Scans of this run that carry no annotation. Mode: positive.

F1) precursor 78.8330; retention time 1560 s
63.998 ... 100
61.011 ... 33
62.019 ... 9
62.990 ... 4

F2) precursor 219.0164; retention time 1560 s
159.013 ... 100
144.998 ... 28
219.017 ... 11
173.029 ... 9
130.982 ... 8
116.966 ... 2
205.001 ... 2
61.011 ... 2
176.970 ... 2
174.990 ... 2
156.998 ... 2
203.993 ... 1
141.002 ... 1
126.987 ... 1
172.975 ... 1

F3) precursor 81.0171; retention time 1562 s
81.017 ... 100
65.994 ... 61
63.007 ... 21
64.014 ... 5
64.986 ... 2
61.011 ... 1

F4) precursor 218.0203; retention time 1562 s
158.017 ... 100
144.001 ... 27
218.020 ... 11
172.033 ... 11
129.986 ... 6
157.018 ... 4
156.074 ... 3
115.970 ... 2
204.005 ... 2
61.011 ... 2
175.974 ... 2
202.997 ... 1
140.006 ... 1
156.002 ... 1
173.994 ... 1
143.002 ... 1

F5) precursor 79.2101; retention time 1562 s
63.998 ... 100
61.011 ... 33
62.019 ... 8
62.990 ... 4

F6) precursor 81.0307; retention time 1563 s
65.994 ... 100
63.007 ... 36
64.014 ... 8
64.986 ... 3
61.011 ... 2

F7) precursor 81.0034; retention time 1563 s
65.994 ... 100
63.007 ... 35
64.014 ... 9
64.986 ... 4
61.011 ... 1

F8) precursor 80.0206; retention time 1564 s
80.025 ... 100
80.021 ... 37
63.998 ... 35
65.001 ... 31
64.997 ... 24
62.014 ... 22
62.010 ... 8
63.022 ... 5
63.018 ... 2
53.039 ... 1
62.990 ... 1

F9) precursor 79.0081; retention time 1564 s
63.998 ... 100
61.011 ... 33
62.019 ... 8
62.990 ... 4

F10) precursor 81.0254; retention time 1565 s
65.994 ... 100
63.007 ... 36
64.014 ... 9
64.986 ... 4
61.011 ... 1

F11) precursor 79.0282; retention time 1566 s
63.998 ... 100
61.011 ... 34
62.019 ... 9
62.990 ... 4

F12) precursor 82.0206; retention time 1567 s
82.021 ... 100
65.994 ... 33
66.997 ... 27
64.010 ... 20
65.018 ... 5
64.986 ... 1
62.014 ... 1
80.058 ... 1

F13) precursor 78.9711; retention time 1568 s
63.998 ... 100
61.011 ... 33
62.019 ... 8
62.990 ... 4

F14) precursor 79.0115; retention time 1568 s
63.998 ... 100
61.011 ... 34
62.019 ... 8
62.990 ... 4

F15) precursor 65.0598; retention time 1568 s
53.836 ... 100

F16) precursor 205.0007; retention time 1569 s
190.985 ... 100
144.998 ... 63
130.982 ... 39
205.001 ... 19
61.011 ... 16
176.970 ... 13
159.013 ... 13
116.966 ... 6
162.954 ... 4
145.101 ... 2
159.117 ... 2
187.112 ... 2
160.975 ... 2
112.971 ... 1
187.148 ... 1
187.076 ... 1
163.112 ... 1

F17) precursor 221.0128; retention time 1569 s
161.010 ... 100
159.013 ... 65
146.995 ... 27
144.998 ... 25
221.013 ... 16
175.026 ... 9
130.982 ... 8
132.979 ... 7
173.029 ... 6
61.011 ... 4
206.997 ... 4
178.966 ... 4
118.963 ... 3
160.012 ... 3
161.133 ... 3
190.985 ... 3
203.144 ... 2
175.148 ... 2
205.990 ... 2
133.101 ... 2
116.966 ... 2
192.965 ... 1
63.007 ... 1
119.086 ... 1
206.980 ... 1
176.987 ... 1
174.971 ... 1
142.999 ... 1
147.117 ... 1
179.107 ... 1
175.112 ... 1
161.096 ... 1
203.107 ... 1
188.987 ... 1
176.970 ... 1

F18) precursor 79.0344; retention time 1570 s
63.998 ... 100
61.011 ... 33
62.019 ... 8
62.990 ... 3

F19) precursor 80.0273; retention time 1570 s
80.025 ... 100
63.998 ... 37
65.001 ... 30
64.997 ... 25
62.014 ... 22
62.010 ... 9
63.022 ... 5
63.018 ... 2
53.039 ... 2
62.990 ... 1

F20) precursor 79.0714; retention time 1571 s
63.998 ... 100
61.011 ... 33
62.019 ... 8
62.990 ... 3

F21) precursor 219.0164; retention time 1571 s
159.013 ... 100
144.998 ... 28
219.017 ... 11
173.029 ... 8
130.982 ... 7
116.966 ... 3
205.001 ... 2
61.011 ... 2
176.970 ... 2
156.998 ... 1
141.002 ... 1
203.993 ... 1
174.990 ... 1

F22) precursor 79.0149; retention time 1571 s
63.998 ... 100
61.011 ... 33
62.019 ... 8
62.990 ... 4

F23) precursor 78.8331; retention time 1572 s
63.998 ... 100
61.011 ... 34
62.019 ... 8
62.990 ... 3

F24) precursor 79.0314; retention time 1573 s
63.998 ... 100
61.011 ... 34
62.019 ... 8
62.990 ... 4

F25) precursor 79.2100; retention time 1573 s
63.998 ... 100
61.011 ... 34
62.019 ... 9
62.990 ... 4

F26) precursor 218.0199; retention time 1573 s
158.017 ... 100
144.001 ... 28
218.020 ... 12
172.033 ... 9
129.986 ... 7
156.074 ... 5
157.018 ... 3
204.005 ... 3
115.970 ... 2
61.011 ... 2
175.973 ... 2
155.070 ... 2
143.002 ... 1
156.001 ... 1
202.997 ... 1
140.006 ... 1
112.047 ... 1
173.994 ... 1

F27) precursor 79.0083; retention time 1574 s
63.998 ... 100
61.011 ... 34
62.019 ... 8
62.990 ... 3

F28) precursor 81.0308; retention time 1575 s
65.994 ... 100
63.007 ... 35
64.014 ... 9
64.986 ... 4
61.011 ... 2

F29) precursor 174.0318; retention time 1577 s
160.014 ... 100
159.013 ... 13
116.966 ... 8
131.982 ... 7
174.029 ... 6
145.997 ... 6
159.985 ... 6
130.982 ... 5
117.966 ... 4
157.997 ... 4
131.953 ... 4
132.081 ... 3
144.998 ... 3

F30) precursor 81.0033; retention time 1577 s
65.994 ... 100
63.007 ... 36
64.014 ... 8
64.986 ... 4
61.011 ... 1

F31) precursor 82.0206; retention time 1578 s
82.021 ... 100
65.994 ... 33
66.997 ... 27
64.010 ... 21
65.018 ... 5
64.986 ... 1
62.014 ... 1
80.058 ... 1
63.007 ... 1

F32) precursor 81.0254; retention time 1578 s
65.994 ... 100
63.007 ... 36
64.014 ... 9
64.986 ... 4
61.011 ... 2

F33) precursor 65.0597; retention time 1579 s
58.177 ... 100
53.002 ... 94
52.597 ... 93
50.496 ... 92

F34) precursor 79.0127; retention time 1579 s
63.998 ... 100
61.011 ... 34
62.019 ... 8
62.990 ... 3

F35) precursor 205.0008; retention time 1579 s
190.985 ... 100
144.998 ... 62
130.982 ... 41
205.001 ... 19
61.011 ... 16
176.970 ... 13
159.013 ... 10
116.966 ... 6
162.954 ... 4
159.117 ... 3
187.112 ... 3
145.101 ... 2
160.975 ... 2
187.148 ... 2
163.112 ... 2
187.076 ... 1
121.101 ... 1
149.096 ... 1
163.075 ... 1
147.117 ... 1
126.987 ... 1

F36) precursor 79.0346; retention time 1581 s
63.998 ... 100
61.011 ... 34
62.019 ... 8
62.990 ... 3

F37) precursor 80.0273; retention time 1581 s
80.025 ... 100
63.998 ... 36
65.001 ... 29
64.997 ... 24
62.014 ... 22
62.010 ... 8
63.022 ... 5
63.018 ... 2
53.039 ... 2
62.990 ... 1

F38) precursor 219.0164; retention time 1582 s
159.013 ... 100
144.998 ... 28
219.017 ... 11
173.029 ... 9
130.982 ... 8
116.966 ... 3
61.011 ... 2
205.001 ... 2
176.970 ... 2
203.993 ... 1
156.998 ... 1
141.002 ... 1
174.990 ... 1
172.975 ... 1
126.987 ... 1

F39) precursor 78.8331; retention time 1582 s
63.998 ... 100
61.011 ... 35
62.019 ... 8
62.990 ... 4

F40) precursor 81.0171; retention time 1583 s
81.017 ... 100
65.994 ... 59
63.007 ... 21
64.014 ... 5
64.986 ... 2
61.011 ... 1

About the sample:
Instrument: Q Exactive HF
Extract: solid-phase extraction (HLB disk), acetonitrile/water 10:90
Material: river surface water
Setting: river, Luxembourg monitoring
Method: LC-HRMS Q Exactive HF, positive mode
Study: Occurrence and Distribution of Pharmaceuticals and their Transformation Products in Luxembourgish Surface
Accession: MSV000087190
